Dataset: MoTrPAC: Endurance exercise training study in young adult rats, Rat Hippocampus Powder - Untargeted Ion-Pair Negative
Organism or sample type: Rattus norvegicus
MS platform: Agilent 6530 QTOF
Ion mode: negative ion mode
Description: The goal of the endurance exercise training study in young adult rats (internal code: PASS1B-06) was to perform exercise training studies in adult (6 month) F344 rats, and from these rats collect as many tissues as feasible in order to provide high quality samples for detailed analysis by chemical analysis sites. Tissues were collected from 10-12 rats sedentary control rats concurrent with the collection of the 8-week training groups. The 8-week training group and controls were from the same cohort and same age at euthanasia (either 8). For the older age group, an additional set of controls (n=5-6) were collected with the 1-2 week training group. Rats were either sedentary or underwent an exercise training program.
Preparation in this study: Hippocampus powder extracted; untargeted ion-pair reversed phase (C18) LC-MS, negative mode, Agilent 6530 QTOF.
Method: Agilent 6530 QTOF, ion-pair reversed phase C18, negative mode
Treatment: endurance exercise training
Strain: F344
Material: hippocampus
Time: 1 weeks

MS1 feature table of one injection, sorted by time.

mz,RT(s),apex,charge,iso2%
700.041,798,9.4e2,-,-
628.047,798,9.0e2,-,-
636.013,798,8.9e2,-,-
589.037,798,8.8e2,-,-
735.045,799,2.1e3,-,-
815.042,799,1.8e3,-,-
849.046,799,1.6e3,1,-
611.030,799,1.5e3,-,-
657.050,799,1.3e3,-,-
905.053,799,1.3e3,-,-
549.016,799,1.2e3,-,-
915.044,799,1.1e3,-,-
617.031,799,1.1e3,-,-
640.044,799,8.9e2,-,-
951.066,799,8.8e2,-,-
774.032,800,1.1e3,-,-
661.028,801,1.8e3,-,-
619.032,801,1.5e3,-,-
671.044,801,1.3e3,-,-
706.049,801,1.1e3,-,-
589.025,801,1.1e3,-,-
563.022,801,1.0e3,-,-
959.054,801,9.8e2,-,-
876.060,801,9.8e2,-,-
947.051,801,8.8e2,-,-
496.309,801,8.6e2,-,-
633.034,802,2.2e3,-,-
801.044,802,2.2e3,-,-
819.051,802,2.1e3,-,-
731.032,802,2.1e3,1,-
469.028,802,1.6e3,-,-
889.052,802,1.5e3,-,-
903.045,802,1.4e3,-,-
581.019,802,1.3e3,-,-
776.038,802,1.3e3,-,-
943.069,802,1.1e3,-,-
718.054,802,1.1e3,-,-
652.051,802,9.2e2,-,-
813.050,803,2.1e3,-,-
801.053,803,1.8e3,-,-
655.036,803,1.7e3,-,-
835.057,803,1.5e3,-,-
693.043,803,1.5e3,-,-
664.035,803,1.4e3,-,-
882.064,803,1.2e3,-,-
925.053,803,1.1e3,-,-
800.053,803,1.1e3,-,-
840.042,803,1.1e3,-,-
792.042,803,9.9e2,-,-
623.028,804,1.5e3,-,-
674.033,804,1.4e3,-,-
931.056,804,1.3e3,-,-
579.024,804,1.2e3,-,-
778.062,804,1.0e3,-,-
943.051,804,9.0e2,-,-
811.052,805,2.6e3,-,-
767.047,805,2.4e3,-,-
733.044,805,2.4e3,-,-
709.043,805,1.9e3,-,-
705.039,805,1.9e3,-,-
687.033,805,1.8e3,-,-
891.049,805,1.6e3,-,-
601.026,805,1.6e3,-,-
909.046,805,1.6e3,-,-
704.047,805,1.5e3,-,-
696.038,805,1.5e3,-,-
770.045,805,1.4e3,-,-
597.023,805,1.3e3,-,-
927.057,805,1.3e3,-,-
686.046,805,1.3e3,-,-
748.039,805,1.1e3,-,-
569.022,805,1.1e3,-,-
545.017,805,1.0e3,-,-
610.043,805,9.4e2,-,-
700.023,805,9.3e2,-,-
965.043,805,9.1e2,-,-
683.034,806,2.4e3,-,-
859.040,806,2.3e3,1,-
651.031,806,2.2e3,-,-
665.034,806,2.2e3,-,-
867.053,806,2.1e3,-,-
729.037,806,2.0e3,-,-
673.035,806,1.9e3,-,-
231.944,806,1.7e3,-,-
719.041,806,1.7e3,-,-
947.070,806,1.2e3,-,-
511.020,806,1.2e3,-,-
772.062,806,1.1e3,-,-
708.035,806,1.1e3,-,-
971.065,806,9.7e2,-,-
923.061,806,9.5e2,-,-
890.050,806,8.8e2,-,-
555.354,807,2.4e3,1,-
761.043,807,2.4e3,-,-
825.054,807,2.4e3,-,-
514.284,807,2.2e3,-,-
807.048,807,2.1e3,1,-
753.044,807,2.1e3,-,-
679.039,807,2.1e3,-,-
657.036,807,2.0e3,-,-
661.040,807,1.8e3,1,96
853.050,807,1.8e3,1,100
717.036,807,1.6e3,-,-
627.026,807,1.5e3,-,-
893.062,807,1.5e3,-,-
760.048,807,1.4e3,-,-
607.036,807,1.2e3,-,-
585.018,807,1.1e3,-,-
810.061,807,1.1e3,-,-
672.024,807,1.0e3,-,-
741.036,808,2.7e3,-,-
711.034,808,2.6e3,-,-
835.045,808,2.3e3,-,-
817.043,808,2.2e3,-,-
677.037,808,2.2e3,-,-
845.052,808,2.1e3,-,-
795.045,808,2.1e3,-,-
857.052,808,2.0e3,-,-
781.044,808,2.0e3,-,-
739.046,808,2.0e3,-,-
458.240,808,1.7e3,-,-
883.062,808,1.7e3,-,-
669.039,808,1.7e3,-,-
859.057,808,1.5e3,1,-
909.070,808,1.4e3,-,-
917.060,808,1.4e3,-,-
822.058,808,1.2e3,-,-
688.048,808,1.2e3,-,-
591.030,808,9.7e2,-,-
559.025,808,8.8e2,-,-
737.045,809,2.1e3,-,-
316.921,809,2.1e3,-,-
691.040,809,2.0e3,-,-
675.030,809,2.0e3,-,-
887.061,809,1.4e3,-,-
802.055,809,1.4e3,-,-
925.070,809,1.4e3,1,-
840.060,809,1.4e3,-,-
742.057,809,1.3e3,-,-
945.057,809,1.2e3,-,-
730.046,809,1.2e3,-,-
549.021,809,1.1e3,-,-
563.012,809,1.0e3,-,-
585.029,809,1.0e3,-,-
866.051,809,9.0e2,-,-
773.043,810,2.3e3,-,-
751.044,810,2.3e3,1,-
697.039,810,2.1e3,-,-
671.039,810,2.1e3,-,-
669.024,810,2.0e3,-,-
659.037,810,1.9e3,1,-
911.049,810,1.9e3,-,-
855.049,810,1.9e3,1,-
645.029,810,1.8e3,-,-
843.047,810,1.8e3,-,-
815.054,810,1.8e3,-,-
885.059,810,1.8e3,-,-
685.035,810,1.7e3,-,-
877.058,810,1.7e3,-,-
643.043,810,1.4e3,-,-
901.061,810,1.4e3,-,-
905.057,810,1.4e3,-,-
653.030,810,1.4e3,-,-
640.035,810,1.1e3,-,-
935.062,810,1.1e3,-,-
706.041,810,1.0e3,-,-
880.046,810,9.9e2,-,-
780.051,810,9.8e2,-,-
399.321,810,9.4e2,-,-
793.045,811,2.4e3,-,-
715.037,811,2.3e3,-,-
769.046,811,2.3e3,-,-
727.040,811,2.3e3,-,-
821.042,811,2.2e3,1,88
803.046,811,2.2e3,-,-
829.055,811,2.1e3,1,-
701.040,811,1.9e3,-,-
869.063,811,1.9e3,-,-
861.046,811,1.8e3,-,-
649.021,811,1.8e3,1,-
881.068,811,1.7e3,-,-
667.037,811,1.7e3,-,-
865.063,811,1.6e3,-,-
710.038,811,1.5e3,-,-
627.038,811,1.5e3,-,-
909.055,811,1.4e3,-,-
690.044,811,1.3e3,-,-
907.074,811,1.3e3,-,-
387.026,811,1.3e3,-,-
762.041,811,1.3e3,-,-
933.061,811,1.2e3,-,-
916.068,811,1.2e3,-,-
736.059,811,1.1e3,-,-
575.022,811,1.1e3,-,-
658.043,811,1.0e3,-,-
616.029,811,9.7e2,-,-
666.039,811,9.2e2,-,-
775.040,812,2.7e3,-,-
739.037,812,2.4e3,-,-
757.039,812,2.4e3,-,-
675.040,812,2.2e3,1,-
783.048,812,2.1e3,1,93
731.047,812,1.9e3,-,-
873.063,812,1.9e3,-,-
861.056,812,1.8e3,1,103
629.020,812,1.8e3,-,-
889.061,812,1.8e3,-,-
748.054,812,1.6e3,-,-
899.053,812,1.5e3,-,-
953.048,812,1.5e3,-,-
595.999,812,1.5e3,-,-
537.018,812,1.5e3,-,-
820.051,812,1.4e3,-,-
605.014,812,1.4e3,-,-
814.065,812,1.3e3,-,-
654.046,812,1.1e3,-,-
652.039,812,8.5e2,-,-
777.041,813,2.3e3,-,-
695.039,813,2.2e3,-,-
827.053,813,2.0e3,-,-
849.056,813,2.0e3,-,-
817.056,813,1.9e3,1,-
851.057,813,1.9e3,1,-
875.061,813,1.7e3,-,-
895.059,813,1.7e3,-,-
879.056,813,1.6e3,-,-
816.053,813,1.5e3,-,-
774.048,813,1.3e3,-,-
720.041,813,1.3e3,-,-
692.042,813,1.3e3,-,-
690.051,813,1.2e3,-,-
607.022,813,1.1e3,-,-
945.072,813,1.0e3,-,-
617.087,814,2.2e3,-,-
702.059,814,2.2e3,-,-
755.043,814,2.2e3,-,-
775.051,814,2.2e3,-,-
677.027,814,2.1e3,1,-
532.113,814,2.0e3,-,-
699.030,814,1.8e3,-,-
810.050,814,1.7e3,-,-
599.023,814,1.6e3,-,-
772.053,814,1.5e3,-,-
613.026,814,1.5e3,-,-
609.026,814,1.3e3,-,-
587.014,814,1.3e3,-,-
913.068,814,1.3e3,1,-
623.025,814,1.2e3,-,-
612.025,814,9.8e2,-,-
787.047,815,3.2e3,-,-
510.130,815,2.5e3,-,-
805.050,815,2.4e3,-,-
759.041,815,2.3e3,-,-
743.040,815,2.3e3,-,-
839.049,815,2.0e3,-,-
704.051,815,1.6e3,-,-
740.045,815,1.6e3,-,-
871.059,815,1.6e3,-,-
881.061,815,1.6e3,-,-
718.046,815,1.5e3,-,-
915.063,815,1.5e3,-,-
724.045,815,1.4e3,-,-
838.052,815,1.2e3,-,-
750.051,815,1.2e3,-,-
660.031,815,1.2e3,-,-
929.067,815,1.1e3,-,-
886.063,815,1.0e3,-,-
955.067,815,9.6e2,-,-
941.062,815,8.7e2,-,-
765.042,816,2.9e3,1,-
797.047,816,2.5e3,-,-
779.046,816,2.2e3,-,-
791.048,816,2.2e3,-,-
799.052,816,2.2e3,-,-
827.042,816,2.1e3,-,-
845.068,816,1.7e3,-,-
778.043,816,1.5e3,-,-
722.039,816,1.4e3,-,-
758.046,816,1.3e3,-,-
680.041,816,1.1e3,-,-
696.047,816,1.1e3,-,-
878.059,816,1.0e3,-,-
751.036,817,2.8e3,-,-
823.043,817,2.1e3,-,-
953.056,817,1.7e3,-,-
645.026,817,1.6e3,-,-
796.052,817,1.6e3,-,-
919.061,817,1.5e3,-,-
800.065,817,1.4e3,-,-
776.049,817,1.4e3,-,-
597.024,817,1.3e3,-,-
728.050,817,1.2e3,-,-
583.024,817,1.1e3,-,-
513.994,817,9.9e2,-,-
557.012,817,9.5e2,-,-
573.013,817,9.2e2,-,-
636.024,817,8.8e2,-,-
445.200,818,2.4e3,-,-
745.037,818,2.3e3,-,-
834.059,818,1.9e3,-,-
841.050,818,1.9e3,1,-
788.056,818,1.6e3,-,-
874.062,818,1.3e3,-,-
694.044,818,1.3e3,-,-
764.043,818,1.2e3,-,-
554.007,818,1.1e3,-,-
951.064,818,1.1e3,-,-
923.049,818,1.1e3,-,-
595.019,818,1.0e3,-,-
985.077,818,9.3e2,-,-
725.039,819,2.2e3,-,-
833.056,819,1.9e3,-,-
689.040,819,1.8e3,-,-
735.048,819,1.7e3,-,-
637.021,819,1.6e3,-,-
885.075,819,1.5e3,-,-
649.032,819,1.5e3,-,-
670.035,819,1.3e3,-,-
876.067,819,1.2e3,-,-
895.079,819,1.1e3,-,-
846.053,819,1.0e3,-,-
648.026,819,1.0e3,-,-
617.012,819,1.0e3,-,-
613.016,819,9.3e2,-,-
949.064,819,9.2e2,-,-
362.159,820,3.2e3,-,-
277.181,820,2.8e3,-,-
749.052,820,2.3e3,-,-
771.047,820,2.2e3,-,-
747.043,820,2.2e3,-,-
721.041,820,2.1e3,-,-
773.049,820,2.1e3,-,-
695.027,820,2.0e3,-,-
801.046,820,2.0e3,-,-
837.055,820,2.0e3,-,-
723.037,820,1.9e3,-,-
829.045,820,1.8e3,1,-
875.049,820,1.8e3,-,-
359.185,820,1.6e3,-,-
673.026,820,1.4e3,-,-
848.054,820,1.3e3,-,-
858.059,820,1.2e3,-,-
836.049,820,1.2e3,-,-
664.040,820,1.2e3,-,-
778.053,820,1.1e3,-,-
915.080,820,1.1e3,-,-
444.161,820,1.0e3,-,-
906.071,820,8.7e2,-,-
789.045,821,2.3e3,1,-
763.040,821,2.0e3,-,-
737.034,821,2.0e3,-,-
693.033,821,1.9e3,-,-
655.016,821,1.7e3,-,-
784.051,821,1.7e3,-,-
814.047,821,1.7e3,-,-
647.032,821,1.5e3,-,-
812.058,821,1.5e3,-,-
839.065,821,1.5e3,-,-
714.043,821,1.4e3,-,-
635.029,821,1.4e3,-,-
112.986,821,1.3e3,-,-
896.064,821,1.3e3,-,-
641.024,821,1.3e3,-,-
889.072,821,1.2e3,1,-
708.042,821,1.2e3,-,-
899.054,821,1.2e3,-,-
866.070,821,1.1e3,-,-
732.045,821,1.1e3,-,-
914.082,821,1.0e3,-,-
551.035,821,9.4e2,-,-
746.036,822,1.5e3,-,-
854.057,822,1.5e3,-,-
716.037,822,1.3e3,-,-
500.249,822,1.2e3,-,-
698.042,822,1.2e3,-,-
752.063,822,1.2e3,-,-
901.056,822,1.2e3,-,-
540.319,822,1.2e3,-,-
820.060,823,1.8e3,-,-
808.049,823,1.7e3,-,-
780.055,823,1.5e3,-,-
760.052,823,1.4e3,-,-
840.052,823,1.4e3,2,-
903.059,823,1.2e3,-,-
653.021,823,1.2e3,-,-
886.072,823,1.1e3,-,-
660.047,823,9.8e2,-,-
721.034,824,1.8e3,-,-
849.058,824,1.5e3,-,-
663.023,824,1.4e3,-,-
862.060,824,1.2e3,-,-
776.059,824,1.1e3,-,-
674.047,824,1.1e3,-,-
680.031,824,1.0e3,-,-
750.036,824,8.9e2,-,-
525.343,825,3.0e3,-,-
757.525,825,2.7e3,1,-
733.034,825,1.8e3,-,-
744.034,825,1.6e3,-,-
792.053,825,1.5e3,-,-
